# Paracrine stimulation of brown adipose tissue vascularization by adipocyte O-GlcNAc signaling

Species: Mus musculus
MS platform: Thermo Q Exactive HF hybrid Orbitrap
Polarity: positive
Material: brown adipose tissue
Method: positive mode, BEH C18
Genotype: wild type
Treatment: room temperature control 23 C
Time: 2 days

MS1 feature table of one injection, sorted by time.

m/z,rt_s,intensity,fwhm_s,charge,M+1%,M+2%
194.1179,271,3.8e5,14,-,-,-
141.9588,272,4.5e6,5,-,-,-
118.0864,273,3.0e6,4,-,-,-
84.9598,273,3.1e6,4,-,-,-
73.0649,275,3.0e6,5,-,-,-
432.2805,276,3.3e5,4,1,17,-
172.9772,276,2.3e6,5,-,-,-
149.9612,276,2.2e6,5,-,-,-
125.9864,276,3.8e5,14,-,-,-
84.9598,277,3.2e6,5,-,-,-
132.9584,277,2.3e6,7,-,-,-
160.1334,277,4.1e5,4,-,-,-
87.0806,278,1.9e6,17,-,-,-
116.9860,278,1.8e6,4,-,-,-
73.0649,279,2.9e6,5,-,-,-
198.1280,279,4.1e5,4,1,13,-
84.9598,280,3.0e6,2,-,-,-
149.9612,280,2.2e6,10,-,-,-
239.0888,280,6.5e5,2,-,-,-
211.1443,280,3.0e5,7,-,-,-
217.1073,282,3.7e6,3,1,10,-
239.0891,282,2.7e6,2,1,9,-
172.9772,282,2.3e6,10,-,-,-
234.1337,282,6.6e5,3,-,-,-
262.1649,282,4.4e5,3,-,-,-
173.0811,282,4.0e5,3,-,-,-
125.9864,282,3.8e5,4,-,-,-
141.9588,282,4.5e6,7,-,-,-
170.1178,283,1.5e6,5,1,10,-
188.1284,283,6.8e5,4,1,9,-
210.1103,283,5.7e5,4,1,11,-
132.9584,285,2.6e6,8,-,-,-
143.9592,285,2.0e6,8,-,-,-
155.1068,285,7.3e5,7,1,9,-
84.9598,286,3.3e6,8,-,-,-
194.1154,286,2.4e6,6,1,9,-
181.9874,286,2.0e6,24,-,-,-
109.1013,286,1.4e6,6,1,8,-
113.9638,286,1.3e6,190,-,-,-
226.1415,286,1.2e6,6,1,10,-
73.0649,286,3.1e6,10,-,-,-
159.9694,286,1.2e6,19,-,-,-
217.1912,286,4.2e5,6,1,11,-
134.9966,287,4.6e5,19,-,-,-
73.0649,288,3.1e6,4,-,-,-
118.0864,288,3.0e6,12,-,-,-
143.1069,288,3.5e5,4,-,-,-
87.0806,289,2.5e6,11,-,-,-
183.0631,289,4.7e5,4,-,-,-
129.0548,289,3.5e5,4,-,-,-
118.0864,290,2.9e6,3,-,-,-
141.9588,291,4.4e6,4,-,-,-
143.9592,291,2.0e6,5,-,-,-
118.0864,291,3.1e6,5,-,-,-
87.0806,291,2.5e6,5,-,-,-
149.9612,291,2.0e6,5,-,-,-
125.9864,291,3.9e5,16,-,-,-
471.2818,292,2.3e6,4,1,25,3
132.9585,292,2.5e6,4,-,-,-
84.9598,293,3.3e6,3,-,-,-
111.1170,294,3.4e6,2,1,9,-
169.1202,294,2.3e6,4,1,8,-
141.9589,295,4.3e6,4,-,-,-
262.0744,296,8.3e5,5,1,11,-
284.0564,296,3.2e5,4,-,-,-
118.0864,297,2.9e6,2,-,-,-
132.9584,299,2.6e6,7,-,-,-
143.9592,299,1.9e6,7,-,-,-
134.9966,299,5.0e5,6,-,-,-
141.9588,300,4.4e6,5,-,-,-
73.0649,300,3.3e6,11,-,-,-
118.0864,300,3.0e6,9,-,-,-
87.0806,300,2.5e6,11,-,-,-
91.0391,300,1.5e6,23,-,-,-
84.9598,301,3.5e6,16,-,-,-
132.9584,303,2.7e6,3,-,-,-
134.9966,303,5.5e5,7,-,-,-
206.1154,303,3.3e5,4,-,-,-
91.0391,303,1.4e6,5,-,-,-
109.1014,303,5.4e5,4,1,8,-
184.1335,303,5.0e5,4,1,11,-
125.9864,303,3.7e5,7,-,-,-
174.1127,304,1.1e6,3,1,9,-
196.0947,304,3.9e5,3,-,-,-
186.1128,305,3.5e5,3,-,-,-
132.9584,306,2.7e6,4,-,-,-
186.1491,306,1.3e6,3,1,11,-
208.1311,306,6.1e5,3,-,-,-
181.9874,307,1.8e6,86,-,-,-
172.9772,307,1.8e6,2,-,-,-
140.9619,307,7.5e5,175,1,4,-
73.0649,308,3.2e6,2,-,-,-
118.0864,308,3.0e6,2,-,-,-
87.0806,308,2.4e6,2,-,-,-
149.9612,308,1.9e6,4,-,-,-
159.9694,308,1.2e6,253,1,4,-
429.5846,308,3.2e5,3,3,62,-
204.1233,309,3.8e5,4,-,-,-
149.9612,310,1.8e6,13,-,-,-
172.9772,310,1.6e6,13,-,-,-
132.9584,310,2.7e6,4,-,-,-
143.9592,310,2.0e6,11,-,-,-
165.1072,310,1.2e6,5,1,11,-
141.9588,311,4.4e6,5,-,-,-
73.0649,311,3.3e6,5,-,-,-
91.0391,311,1.5e6,8,-,-,-
168.0081,311,1.2e6,243,-,-,-
179.1229,311,1.2e6,5,1,11,-
219.1154,311,3.3e5,5,1,12,-
598.3481,311,3.2e5,3,3,84,-
136.1045,311,3.0e5,6,-,-,-
131.0857,313,3.8e5,3,-,-,-
174.0916,313,6.1e5,5,1,13,-
160.0759,313,5.5e5,6,1,11,-
84.9599,315,3.3e6,5,-,-,-
134.9966,315,5.7e5,9,-,-,-
196.0031,315,5.5e5,201,-,-,-
118.0864,318,2.9e6,5,-,-,-
134.9966,318,5.5e5,6,-,-,-
109.1011,320,3.2e6,2,-,-,-
127.1118,321,3.6e6,2,-,-,-
125.9864,321,3.8e5,14,-,-,-
143.9592,321,2.1e6,14,-,-,-
131.9506,322,1.4e6,100,1,4,-
149.9976,322,1.1e6,196,1,4,-
117.9713,322,3.0e5,163,-,-,-
168.1078,322,4.8e6,3,1,3,-
73.0649,322,3.8e6,9,-,-,-
245.0472,322,3.7e6,3,1,9,59
229.0749,322,3.6e6,3,1,10,-
276.0655,322,2.4e6,3,1,9,-
311.2192,322,2.2e6,2,1,20,-
151.1307,322,1.8e6,3,1,9,-
244.0394,322,1.5e6,3,1,10,-
249.0430,322,9.1e5,3,-,-,-
342.1487,322,8.4e5,2,-,-,-
213.0974,322,7.4e5,3,1,11,13
262.0499,322,7.3e5,3,-,-,-
244.0503,322,6.8e5,3,-,-,-
107.0857,322,6.8e5,3,-,-,-
119.9870,322,5.8e5,231,-,-,-
247.0854,322,5.2e5,3,-,-,-
81.0700,322,4.2e5,3,-,-,-
295.2455,322,3.9e5,2,-,-,-
183.0785,322,3.8e5,3,-,-,-
262.0863,322,3.3e5,3,-,-,-
373.1898,322,3.3e5,2,-,-,-
87.0806,323,2.5e6,18,-,-,-
91.0391,323,1.8e6,14,-,-,-
73.0649,324,3.6e6,2,-,-,-
132.9584,324,3.1e6,9,-,-,-
102.9478,324,3.1e5,245,-,-,-
172.9772,325,1.5e6,6,1,5,-
134.9966,325,4.8e5,3,-,-,-
229.1412,326,4.2e6,6,-,-,-
84.9598,326,3.7e6,5,-,-,-
149.9612,326,1.5e6,5,-,-,-
252.2170,326,5.2e5,21,-,-,-
84.9598,328,4.1e6,11,-,-,-
143.9591,328,1.8e6,6,-,-,-
134.9966,328,5.4e5,4,-,-,-
131.1069,328,3.7e5,17,-,-,-
229.1411,328,4.8e6,8,-,-,-
73.0649,328,3.5e6,3,-,-,-
118.0864,328,2.9e6,20,-,-,-
172.9772,329,1.4e6,55,1,4,-
141.9588,329,4.2e6,9,-,-,-
73.0649,330,3.6e6,4,-,-,-
186.1491,330,6.7e5,4,1,10,-
91.0391,331,1.5e6,7,-,-,-
121.0649,331,5.4e5,5,-,-,-
119.0493,331,5.3e5,3,-,-,-
201.0889,331,3.8e5,3,-,-,-
134.9966,332,6.2e5,4,-,-,-
125.0963,333,5.8e5,4,-,-,-
143.9592,334,1.8e6,2,-,-,-
224.1283,334,3.1e5,15,-,-,-
132.9584,334,3.0e6,11,-,-,-
185.1151,334,9.0e5,6,1,9,-
134.9966,334,6.0e5,13,-,-,-
163.1331,335,5.6e5,7,1,10,-
73.0649,336,3.7e6,7,-,-,-
229.1411,336,3.0e6,7,-,-,-
89.0598,336,6.7e5,313,-,-,-
183.0783,336,4.1e5,3,-,-,-
188.1647,336,4.0e5,3,-,-,-
104.9635,337,1.4e6,240,-,-,-
197.1151,337,8.6e5,4,1,10,-
220.1367,338,4.2e5,3,-,-,-
73.0649,338,3.6e6,5,-,-,-
143.9592,338,1.9e6,7,-,-,-
125.9864,339,4.1e5,21,-,-,-
243.0877,340,4.5e6,4,1,14,-
265.0696,340,1.2e6,4,1,13,-
262.2377,340,5.4e5,3,-,-,-
171.1494,341,1.3e6,5,1,9,-
164.0639,341,5.3e5,11,-,-,-
251.0079,341,4.1e5,11,-,-,-
87.0806,341,2.4e6,20,-,-,-
149.0451,341,1.2e6,11,-,-,-
